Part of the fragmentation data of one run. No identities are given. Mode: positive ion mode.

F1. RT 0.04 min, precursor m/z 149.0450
strong: [91.0580 149.0446 93.0371 73.0475 121.0285 115.9702 75.0268 116.9667]
weak: [121.0383 133.0146 50.0100]

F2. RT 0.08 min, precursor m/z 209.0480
strong: [203.9380 143.9646]
weak: [142.9652 204.7582]

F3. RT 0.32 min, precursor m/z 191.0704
strong: [117.0702 191.0685 109.0288 97.0288 115.0545 125.0238 173.0596 160.0519 161.0597 121.0287 105.0703 107.0495 81.0341 121.0650 145.0646 91.0547 127.0394 133.0648]

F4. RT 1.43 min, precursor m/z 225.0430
strong: [225.0429]
weak: [179.0705 127.0390 207.0658 86.0970 165.0560 179.1191 116.9663 137.0594 97.0291 118.9994]

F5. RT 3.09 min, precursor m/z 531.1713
strong: [62.9824 284.0866]
weak: [170.0184 60.9153]

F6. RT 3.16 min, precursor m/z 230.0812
strong: [156.0808 184.0757 212.0706]
weak: [129.0700 230.0813]

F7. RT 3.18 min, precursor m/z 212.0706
strong: [156.0808 184.0757]
weak: [129.0700 212.0705 128.0622]

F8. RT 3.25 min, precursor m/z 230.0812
strong: [156.0808 184.0757 212.0706]
weak: [129.0700 230.0809]

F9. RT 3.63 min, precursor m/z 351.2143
strong: [351.2146]
weak: [333.2039 86.0965 138.0908 240.7276 57.0704 192.0668 150.0528]

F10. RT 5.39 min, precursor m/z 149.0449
strong: [91.0578 121.0285 149.0443 93.0365 105.0336 73.0473 75.0266]
weak: [65.0390]

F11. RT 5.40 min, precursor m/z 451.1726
strong: [451.1693]
weak: [258.1487 56.0845 50.0604]

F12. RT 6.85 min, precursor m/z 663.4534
strong: [495.2660 439.2029 551.3285 383.1404 327.0775]
weak: [57.0707 607.3838 303.3455 303.3105 55.0284 532.5496 161.1793 54.0187 251.0537]

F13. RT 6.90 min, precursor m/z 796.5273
strong: [74.0970 57.0706]
weak: [147.0801 222.7974 204.1508 222.8195 497.1748 193.9758 128.0062 62.9622]

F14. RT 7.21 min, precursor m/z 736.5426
strong: [74.0970 551.3286]
weak: [607.3898 663.4534 495.2641 57.0706 439.2043 217.9895 345.1605 217.9670 383.1375 218.0109 303.3276 289.0956 551.4242 328.1321 198.7868 217.9327]

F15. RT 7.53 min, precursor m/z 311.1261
strong: [142.9387 311.1251 220.2020]
weak: [51.0389 303.3221]

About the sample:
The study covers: Botrytis cinerea, Bacillus subtilis
MS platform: Q Exactive HF
Preparation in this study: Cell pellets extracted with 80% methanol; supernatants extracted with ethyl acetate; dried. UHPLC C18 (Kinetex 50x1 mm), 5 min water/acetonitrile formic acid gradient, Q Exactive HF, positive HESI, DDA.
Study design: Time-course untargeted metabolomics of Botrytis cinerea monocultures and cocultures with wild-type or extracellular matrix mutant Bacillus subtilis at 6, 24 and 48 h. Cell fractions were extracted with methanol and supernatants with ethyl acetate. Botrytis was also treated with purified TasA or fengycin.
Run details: method: C18 LC-MS positive mode, Q Exactive HF, DDA
Project: Botrytis-Bacillus - Interaction
Tags: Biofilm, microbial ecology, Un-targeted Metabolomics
